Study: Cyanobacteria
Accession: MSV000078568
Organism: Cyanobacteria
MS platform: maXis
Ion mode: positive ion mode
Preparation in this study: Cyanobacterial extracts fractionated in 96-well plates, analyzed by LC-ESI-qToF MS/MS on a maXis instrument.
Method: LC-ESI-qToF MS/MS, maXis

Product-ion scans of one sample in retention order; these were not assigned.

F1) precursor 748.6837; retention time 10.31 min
127.0309 20
184.0761 23
185.0775 35
191.1770 21
200.9754 26
205.1576 22
235.2180 23
236.1522 61
242.9153 20
313.2893 20
413.2621 31
414.2653 30
447.3882 20
474.3720 69
475.3767 25
480.5450 22
500.3940 28
514.3674 34
540.9268 23
645.4953 85
651.5607 22
659.4859 52
660.4861 25
661.4975 98
662.4977 40
672.5175 24
709.3914 21
710.6209 23
711.3857 21
732.5795 100
734.5924 27
744.5040 22
744.5839 28
745.5878 28
746.5516 91
746.8514 32

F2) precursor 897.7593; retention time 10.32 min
182.9694 56
183.1174 62
184.0681 78
190.1247 67
221.0878 56
277.2117 66
283.0832 62
301.2151 57
312.8317 57
365.1555 58
421.7973 63
429.8079 63
443.1014 66
496.5767 67
524.8463 80
531.2934 65
535.3555 56
555.4103 71
580.3309 62
607.3716 57
626.8512 56
629.4843 65
642.4050 57
694.4879 56
739.3307 90
745.3430 76
766.5011 58
767.3818 62
815.3727 60
851.4373 62
852.4493 75
853.4747 61
857.3945 57
894.9874 61
895.4938 100
895.6054 61

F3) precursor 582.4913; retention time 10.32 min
135.1147 93
158.9685 84
208.0233 74
222.1750 55
226.9590 77
243.1728 58
247.1012 59
249.1511 55
254.2841 51
279.1931 50
291.2666 66
303.2318 54
308.8814 54
311.2558 96
311.2886 54
320.0843 61
326.2705 100
378.3332 54
380.9462 57
442.8794 54
463.4384 54
475.2279 57
510.3559 55
510.8550 64
517.2974 59
517.8134 70
526.8401 88
536.5992 55
561.4398 81
579.2913 51
580.2447 66
580.2830 54
580.4989 58
580.5515 55
580.6330 51

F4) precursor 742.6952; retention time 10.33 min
162.1126 13
201.1095 14
226.9511 11
236.1472 44
311.2572 18
402.2483 21
412.3726 11
456.3684 30
458.3754 15
460.3680 13
468.3380 13
470.3485 21
474.3755 76
475.3850 17
486.3400 13
514.3717 17
561.4481 19
612.4391 37
628.4843 20
640.4780 77
641.4797 26
659.4875 28
660.4883 21
708.5732 65
709.5873 33
710.5803 19
722.5752 17
724.5706 100
725.5725 27
726.5781 13
738.5872 13
739.5897 15
740.5177 48
740.5337 41
740.5498 42
740.6038 26

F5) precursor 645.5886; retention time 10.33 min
111.0822 34
158.9650 36
177.1118 43
217.1909 36
220.9281 45
226.9673 46
233.1869 38
250.1414 37
262.0078 37
263.1621 38
264.2348 45
282.8756 44
294.9320 37
333.1589 46
346.8102 34
369.2353 40
371.1725 37
387.2284 46
399.2310 34
442.8645 34
454.6988 57
517.2928 38
525.3842 43
543.8973 37
601.5311 35
605.9013 41
609.1333 36
614.3697 41
614.4141 36
642.1428 50
642.4171 77
642.5936 38
643.3354 37
643.4863 59
643.9037 100
644.0804 70

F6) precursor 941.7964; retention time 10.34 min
125.0962 43
156.0806 42
158.9650 41
189.1821 47
200.1385 41
232.9478 55
345.0211 100
347.0310 46
362.9299 38
456.8610 39
473.3905 47
478.0124 41
494.5678 42
503.1801 41
522.5920 53
552.3430 41
597.3701 43
599.5654 39
624.2384 39
634.8724 57
669.2938 42
713.5412 40
755.3609 39
767.3793 42
769.3574 39
771.4691 46
853.4662 47
881.2185 45
882.9205 39
891.4412 64
892.4477 98
894.4428 64
907.9993 43
919.5417 39
921.6064 70
939.2897 42

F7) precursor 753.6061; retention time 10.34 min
144.1051 32
162.1113 34
184.0788 69
236.1475 64
293.1544 35
313.2858 32
405.1808 30
406.3151 32
456.3705 34
460.3551 42
472.3533 50
474.3795 66
475.3834 49
494.3556 38
497.3059 47
499.3578 34
514.3689 62
528.3870 43
626.4610 53
639.2568 32
687.4321 31
690.5658 41
709.3733 31
722.6022 58
725.5933 39
732.5800 51
733.5717 31
734.5844 58
735.5934 44
737.6191 34
749.4888 34
749.6085 48
750.5074 42
750.5942 62
751.5356 90
751.5882 100

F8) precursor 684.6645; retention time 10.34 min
173.0861 34
201.1130 51
284.2460 32
294.9491 34
308.2621 31
312.0895 29
313.2710 49
341.3366 33
407.2060 30
430.9182 30
435.2791 31
439.2855 29
439.3365 30
440.3366 46
441.3565 31
450.2757 41
460.4021 29
465.2521 29
477.4477 29
480.2612 31
492.2379 33
505.2532 35
523.2883 31
541.4313 31
551.2633 29
556.0107 30
633.4794 31
634.4830 39
652.3939 31
652.5057 36
662.8541 32
665.9058 31
681.3227 100
681.3989 33
682.2665 29
682.3272 58

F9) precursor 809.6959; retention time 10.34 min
53.9832 25
155.1052 22
162.1240 21
178.1116 23
223.2321 23
226.9541 24
272.9446 22
313.2718 93
314.2742 33
315.0951 20
323.0673 20
326.2459 22
363.2493 22
397.1583 24
402.2503 22
460.3955 43
501.3428 25
539.2927 25
546.3921 22
563.4676 100
564.4645 39
581.4780 28
582.4681 21
588.4745 30
681.5136 20
708.4531 26
743.5350 26
777.6020 25
781.7440 20
789.4850 25
790.5826 38
794.6307 22
795.6077 31
806.6086 25
807.4988 29
807.5685 33

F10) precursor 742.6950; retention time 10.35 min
184.0714 22
236.1481 69
241.1507 16
242.9368 16
320.2194 15
366.2131 17
390.2411 16
402.2464 20
403.2483 23
424.3386 17
446.3430 27
456.3619 20
457.3729 22
470.3526 24
474.3773 100
475.3872 29
486.3605 17
499.3752 20
561.4496 30
581.4719 21
612.4424 26
613.4348 18
613.5192 16
614.4575 16
640.4827 61
641.4806 61
659.4800 47
660.4869 21
708.5740 99
709.6364 18
724.5731 51
725.5847 27
726.5604 21
739.4858 22
740.5229 20
740.6018 27

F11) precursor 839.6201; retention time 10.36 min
103.0396 22
184.0725 100
200.9696 22
226.9486 24
270.9822 45
273.1910 22
291.1883 24
294.9489 24
312.2721 20
313.1236 20
313.2731 21
335.2503 21
348.7841 23
359.1120 23
377.1031 21
387.1812 22
391.3582 20
430.9179 29
441.2977 23
441.3604 24
459.6891 27
466.5660 22
483.2949 20
498.3086 26
527.3605 23
566.8870 26
583.2507 98
584.2612 27
585.2471 28
625.4764 29
659.4974 21
683.5348 20
823.5269 21
827.4848 21
836.5297 47
837.5596 60

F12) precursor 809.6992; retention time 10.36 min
96.0916 19
117.0963 21
132.1006 17
155.1089 18
173.1383 17
184.1068 17
275.0260 17
306.8981 17
313.2730 100
314.2761 42
325.2405 23
388.1880 17
418.2451 21
460.2865 21
477.2232 27
502.3474 18
540.2880 24
547.4154 18
563.4691 79
564.4780 31
565.4715 20
570.3984 24
581.4766 37
582.4871 26
587.4554 25
588.4733 29
600.4153 21
640.4274 25
705.5110 18
710.5197 25
711.5308 32
752.4811 18
759.6155 19
793.3239 17
794.6084 21
807.5566 29

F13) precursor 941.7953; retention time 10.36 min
137.0528 36
184.0663 45
207.1430 33
226.9574 34
232.0882 36
242.9803 33
270.9742 50
279.1496 35
295.1061 33
336.9356 41
341.3032 37
345.0217 88
362.9192 33
401.1493 33
418.3713 34
425.2531 44
430.9262 36
450.2881 36
451.3189 38
452.3509 41
466.5305 66
469.3596 36
480.5318 33
523.5956 50
583.2487 56
675.4901 34
701.5369 50
740.3300 50
805.4852 39
891.4449 71
892.4377 100
919.6919 37
920.6818 37
938.4178 34
939.6049 68
939.6942 49

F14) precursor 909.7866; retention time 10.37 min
109.0634 35
163.1618 38
184.0798 36
199.0392 35
204.8669 35
224.2081 34
226.9528 64
228.9493 36
243.2781 34
297.2155 47
313.1482 45
444.2536 44
450.3176 36
530.3211 38
531.7333 34
536.2394 41
562.4662 35
583.2390 42
584.2581 64
594.3922 39
603.2980 49
620.3960 36
664.3453 36
694.3772 52
697.5004 35
706.5049 46
721.4128 43
733.5093 37
774.5943 35
839.4910 100
840.5002 82
844.4851 37
905.5740 61
906.9916 37
907.4696 50
907.5746 47

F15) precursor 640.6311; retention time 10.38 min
129.1003 39
133.0835 44
145.0539 40
161.1374 37
179.1168 41
183.1416 48
212.0286 42
215.1032 42
226.9547 44
237.1507 37
238.9958 39
239.2266 38
262.9200 37
283.2573 41
306.1841 42
317.2675 39
368.2533 52
393.2462 41
415.2112 42
437.2860 37
457.3673 36
475.7833 36
483.3740 43
492.2468 39
514.8254 38
530.3490 40
537.4846 36
582.3795 48
607.3813 41
623.5119 64
624.4957 42
636.4728 40
637.3806 78
637.5242 52
638.3525 40
638.5131 100

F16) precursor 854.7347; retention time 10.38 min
158.9700 26
184.0756 35
192.1025 16
209.1930 18
226.9510 35
227.1286 16
270.9810 17
280.8979 15
298.2732 16
301.0597 15
329.0274 25
340.7487 18
355.2240 16
418.8398 16
437.3526 15
466.5379 18
524.8371 15
536.2905 18
583.2523 73
584.2554 64
585.2576 16
595.2183 35
597.2179 37
599.2585 16
747.5174 21
750.5289 18
758.5854 21
765.4898 18
818.4835 18
851.4609 74
851.5378 18
851.6140 50
852.4584 100
852.5898 22
852.7491 17
852.8618 22

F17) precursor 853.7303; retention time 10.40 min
109.1010 12
132.0974 9
184.0722 17
187.1488 10
207.1520 9
226.9511 20
238.0802 9
243.9431 10
249.1544 9
291.1956 9
301.2128 9
322.2670 9
329.0282 15
349.1638 10
350.2466 9
355.1831 9
429.1774 9
467.5215 11
567.3004 10
583.2501 71
583.3312 10
584.2609 17
585.2570 14
586.2545 9
588.4655 21
595.2183 21
596.2202 10
613.5125 10
629.4750 14
681.4234 12
760.9995 9
767.9093 10
816.4852 11
849.6232 14
851.4555 100
851.6138 25

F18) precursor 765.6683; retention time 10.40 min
158.9646 29
192.9751 24
226.9489 34
236.1500 50
355.2094 26
360.3214 34
400.2310 32
427.2777 25
463.3110 28
472.3627 43
474.3763 52
475.3823 38
478.3547 25
494.3543 30
495.2954 32
496.2969 26
497.3053 41
500.3846 34
510.3404 34
511.2849 33
522.6042 28
528.3958 55
542.3973 28
547.3578 33
555.4343 26
575.3967 43
576.4042 25
638.4520 35
640.4869 34
668.5024 30
732.5739 27
748.5778 72
749.5739 47
750.5740 57
751.5930 26
763.4927 100

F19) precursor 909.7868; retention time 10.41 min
184.0785 59
209.0896 35
226.9480 35
239.0853 33
259.1718 32
309.2910 33
313.1791 32
313.2791 31
388.1691 32
395.3407 30
403.0372 35
404.9169 31
466.1844 30
472.9798 35
480.5482 33
499.8920 35
522.5991 100
558.3879 35
568.5000 47
575.4191 40
583.2486 32
634.8875 31
639.1016 35
770.8585 36
818.5698 35
820.5578 31
838.8582 49
839.4980 58
839.5787 32
840.4859 33
841.4991 51
850.6037 34
868.4367 30
906.1185 35
906.6696 45
907.4740 43

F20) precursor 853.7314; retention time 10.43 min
128.9557 10
160.1136 9
161.1349 10
166.0954 10
169.0963 11
184.0744 9
209.2419 9
226.9487 18
275.2111 11
306.9019 10
319.2163 9
349.2082 9
373.2917 10
399.2629 11
421.2541 10
466.5386 17
568.7416 9
583.2527 50
584.2570 17
589.4852 10
597.2252 26
625.4273 10
629.4884 9
666.5222 9
746.6039 10
747.5938 10
776.5123 9
779.7482 9
783.5115 11
785.5151 9
815.4960 14
816.4836 11
832.4732 10
851.4556 100
851.5366 14
851.6149 21

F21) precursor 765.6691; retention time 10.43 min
162.1089 26
184.0724 26
185.0846 24
236.1464 45
251.1172 21
332.1787 43
427.2747 23
430.2838 21
430.9132 23
466.5303 21
470.3434 23
474.3754 79
475.3846 45
478.3388 32
509.2644 30
528.3838 37
547.3237 41
547.3641 25
550.3824 29
575.3893 72
638.4482 29
639.4508 24
640.4762 47
668.4972 61
730.5544 23
732.5712 24
733.5751 22
734.5903 33
748.5677 47
749.5547 46
749.6156 30
750.5928 48
762.5527 25
763.4943 100
763.6037 32
764.1418 21

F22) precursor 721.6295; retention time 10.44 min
110.1071 42
132.0858 39
149.0277 43
216.9154 43
226.9551 82
236.1593 45
242.9340 44
257.1415 40
311.2535 39
325.1558 41
383.2567 40
446.3501 41
468.3365 39
473.3473 47
474.3845 54
479.2183 39
480.5478 54
486.3424 82
496.3655 41
502.4217 43
549.2517 48
594.4898 41
631.4910 93
650.3904 59
654.4540 39
670.4064 41
675.5062 39
685.4324 100
701.5184 53
718.5031 50
718.5585 63
718.8063 56
719.4160 45
719.5197 44
719.5604 74
719.7310 51

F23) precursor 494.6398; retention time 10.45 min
126.0505 28
127.0376 29
158.9650 44
226.9505 100
227.1705 27
242.2489 32
242.2830 65
249.0631 29
270.3167 43
283.2806 31
288.9213 26
326.2738 37
332.6760 25
348.2939 29
358.9878 25
360.3192 28
360.8828 29
367.1620 43
405.0726 33
410.7147 28
414.8908 25
423.0240 27
426.3537 28
433.0976 28
452.4792 31
453.8378 27
455.3333 25
455.3990 26
478.1646 29
491.3376 28
491.3983 29
491.4402 38
492.5493 99
492.9400 28

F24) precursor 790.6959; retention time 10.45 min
184.0732 73
195.0313 39
235.2089 54
237.1445 32
245.0941 34
313.2783 54
331.2838 43
391.2703 63
417.2693 34
449.2839 54
452.4794 47
473.2389 32
519.4128 35
539.2982 34
550.3681 60
573.3725 40
575.3898 34
587.4200 43
593.4275 34
601.4077 37
615.4139 45
624.4452 68
660.4448 54
661.4971 32
664.4605 44
685.4910 38
694.5223 38
702.4865 43
703.5011 82
705.5344 42
706.5231 42
774.5828 85
776.6450 33
778.5981 38
787.6028 40
788.5692 100

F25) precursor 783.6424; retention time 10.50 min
185.0437 7
201.0339 6
239.2372 3
301.0894 4
313.2725 5
315.1045 16
357.1529 16
358.1566 3
373.1095 5
391.2831 5
411.3496 3
429.1723 12
430.1743 4
433.3318 5
434.3308 4
457.2068 3
486.2369 3
497.3072 33
498.3061 10
509.2711 4
527.2817 6
569.3311 100
570.3337 35
571.3330 6
583.3417 4
611.3804 7
641.3820 7
644.3692 5
651.3707 4
765.5101 9
766.5195 6
779.5730 3
780.5811 4
780.6284 7
781.5034 12
781.6020 3

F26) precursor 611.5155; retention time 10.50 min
138.0541 61
171.0737 75
283.2640 65
307.2157 89
311.2114 65
313.2653 54
318.8645 76
326.2704 79
336.9433 83
342.3043 63
356.2224 60
361.3406 100
375.2819 63
386.8723 53
403.3326 76
430.2825 69
452.4360 53
476.3391 61
508.4788 61
575.3472 67
576.3580 57
576.8844 64
577.2870 63
577.3787 60
578.3531 63
583.4655 69
590.5473 61
594.5626 56
608.3726 60
608.8825 58
608.9482 57
609.2938 58
609.5042 81

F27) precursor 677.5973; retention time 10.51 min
95.0917 36
100.1080 24
149.9303 24
156.0807 24
200.9501 34
215.0877 24
236.1536 31
249.1857 34
250.1100 28
252.8805 28
264.1282 26
287.1486 32
310.2784 26
338.3431 49
347.1253 26
349.2268 34
349.2751 32
383.2255 27
404.9126 30
405.2290 25
419.1902 28
422.2921 32
433.3754 30
447.9145 32
458.5341 28
466.5390 36
479.2314 27
487.3062 26
498.2781 30
519.2952 34
612.4824 39
661.3133 30
662.5931 26
674.4729 32
674.5114 58
675.4742 100

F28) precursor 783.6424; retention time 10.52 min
185.0444 11
201.0376 5
205.0495 4
226.9522 5
301.0870 5
315.1039 17
316.1077 6
357.1504 17
373.1128 7
373.1566 5
387.1216 4
429.1742 15
471.2164 6
479.3392 6
497.3080 28
498.3123 15
499.3073 4
555.3132 4
569.3293 100
570.3339 33
571.3344 9
583.3384 6
611.3742 12
641.3871 6
653.3641 4
762.6154 6
765.5142 7
779.5283 8
779.5760 6
779.6136 10
780.5462 5
780.5963 6
780.6219 10
781.5162 15
781.5806 4
781.6254 10

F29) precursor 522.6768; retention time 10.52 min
159.0429 16
184.8905 18
194.9926 16
219.2073 17
221.9231 24
224.1131 17
227.0957 16
241.1448 23
256.2617 18
270.3198 100
271.3200 36
275.1254 17
284.3032 17
306.0520 18
326.1721 19
329.7431 17
333.8096 19
335.2143 16
391.1855 16
395.2377 18
406.3755 17
456.8427 19
464.5145 16
476.4609 16
488.8229 17
489.5534 16
498.4514 21
500.2166 23
503.9618 24
504.9092 17
506.5873 17
513.8323 19
516.1759 17
519.3362 21
519.6945 19
520.5781 52

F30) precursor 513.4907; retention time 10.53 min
133.0826 32
137.0706 46
142.9380 100
144.0707 36
147.1150 34
223.2798 51
226.9428 36
239.1427 60
243.9586 41
256.2999 41
277.1787 32
308.8851 35
322.2633 31
358.3174 39
374.8889 31
404.2684 31
434.5154 41
442.2895 38
471.8057 48
472.7979 38
492.4325 39
499.9185 41
509.5862 58
510.2843 44
510.3402 61
510.4146 31
510.4810 40
510.5823 60
510.8511 59
510.8868 31
511.3361 41
511.4029 63
511.4369 86
511.5580 55
511.5890 43

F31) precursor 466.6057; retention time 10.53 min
183.0368 37
186.9419 32
195.2038 38
220.0920 40
242.2861 30
258.0741 42
262.9819 29
277.7356 44
287.7289 35
310.7904 37
338.1570 51
415.4345 38
419.2433 31
426.2801 35
427.2790 34
429.2967 38
447.2453 31
447.4137 32
463.7752 41
464.2805 36
464.4275 100
464.7632 32

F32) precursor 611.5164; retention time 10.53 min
89.1230 81
136.1228 58
163.1493 69
165.0943 70
205.1920 59
272.0547 80
272.2615 72
277.1721 59
283.2637 67
296.0849 80
320.1557 59
322.3133 59
325.7733 81
326.3231 88
353.2431 64
357.1958 64
395.3405 100
400.3532 66
404.1404 80
472.8986 69
486.3404 59
510.3472 67
558.4770 64
564.5168 67
572.4158 70
575.3670 63
578.5926 81
582.3079 61
605.2407 63
608.5739 59
608.7281 73
609.4285 64

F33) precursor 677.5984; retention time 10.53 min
126.1244 60
145.0971 73
158.9626 62
199.0928 97
200.0992 67
211.0824 87
215.0848 64
238.2552 64
343.2769 62
349.3161 65
391.2091 76
404.1884 71
418.2945 60
449.2337 73
455.2508 84
472.9104 71
483.2999 78
487.3634 70
493.3337 70
495.2713 62
509.2465 67
513.4986 67
540.2101 68
587.3942 64
589.3972 62
602.5171 71
611.9066 100
612.4727 67
631.3132 65
644.5809 64
657.7671 100
658.0831 65
674.3743 79
674.6029 83
675.4723 90
675.5497 87

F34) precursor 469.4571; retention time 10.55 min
124.9405 3
200.9529 3
216.1804 3
242.2829 3
243.7565 4
268.9554 3
306.8356 3
335.8483 3
336.9176 3
360.3198 5
361.3253 3
365.1898 3
402.1944 3
426.3415 4
427.7560 3
433.4291 3
452.4571 3
466.3165 19
466.3840 3
466.5347 100
466.8145 14
467.3125 8
467.3448 7
467.5380 73
467.8132 5

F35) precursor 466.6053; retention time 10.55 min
106.0712 47
184.8907 43
213.1805 34
214.2713 34
239.2420 38
242.1871 34
242.2846 100
244.1481 42
256.2552 39
284.8099 47
294.9389 34
310.9832 38
329.1037 37
377.7335 48
397.0632 36
417.8346 60
431.3934 47
446.3871 50
447.4107 83
460.7907 38
463.2931 48
464.4253 49

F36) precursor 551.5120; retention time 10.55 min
144.9341 13
158.9625 12
257.0425 12
268.3097 16
270.2819 11
270.3211 11
307.2086 12
312.2487 27
340.2200 14
353.0784 11
401.2983 24
401.3768 11
471.9673 14
474.4561 11
481.3227 14
492.5503 11
506.5154 14
509.3155 100
509.9964 14
510.3181 29
511.3238 19
516.2796 11
531.7017 11
533.6672 11
548.4530 11
548.6130 12
549.0185 12
549.3559 16
549.4802 11

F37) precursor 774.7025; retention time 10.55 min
144.1016 20
160.0960 19
226.9490 48
261.1550 33
332.1682 26
332.1914 21
435.3534 21
456.3677 32
458.3813 23
460.3959 33
465.3337 19
491.3378 19
522.6042 23
523.5924 22
556.4190 21
566.9018 20
598.4600 21
640.4769 71
641.4772 37
668.5042 22
669.5125 24
670.5208 28
685.4949 28
687.5121 75
688.5125 27
689.5183 35
736.5869 29
756.5481 30
758.5976 41
760.6074 24
770.6126 100
771.4874 39
771.6136 79
772.5033 31
772.5680 36
772.6079 57

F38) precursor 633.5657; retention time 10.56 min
59.0791 33
93.0672 29
97.1047 35
115.0833 37
118.1214 35
129.0664 32
146.1157 30
147.1173 28
158.9706 34
193.0855 36
211.1285 30
226.9530 41
294.9355 41
310.3309 31
311.9771 30
330.1224 33
362.9256 71
373.2493 32
381.3969 34
387.2832 32
430.9175 100
436.2381 35
469.2651 29
489.2846 29
492.5426 29
498.3579 29
498.8955 32
549.3729 28
562.3817 28
564.4125 28
578.9225 32
600.3745 38
618.5146 30
630.4845 35
631.1479 45
631.4521 68

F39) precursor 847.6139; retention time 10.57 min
149.0251 9
184.0703 18
226.9500 22
230.9993 15
249.0078 14
257.1891 10
349.2421 13
365.2328 13
479.3333 12
569.3217 15
579.2189 10
579.2925 11
583.2456 23
584.2495 15
587.4617 100
588.4669 53
589.4649 22
591.2419 10
595.2058 13
603.4561 20
605.4592 15
618.5161 10
777.5784 12
783.5126 14
784.5300 12
813.4796 87
814.4819 35
815.5005 18
816.4862 12
829.4713 30
830.4778 13
831.4661 10
844.6049 10
845.5466 16
845.6501 14
847.6050 14

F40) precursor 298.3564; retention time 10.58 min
65.9306 54
90.9277 70
113.9185 59
128.8742 84
137.1320 47
158.9624 50
184.8861 100
252.8739 55
283.1733 54
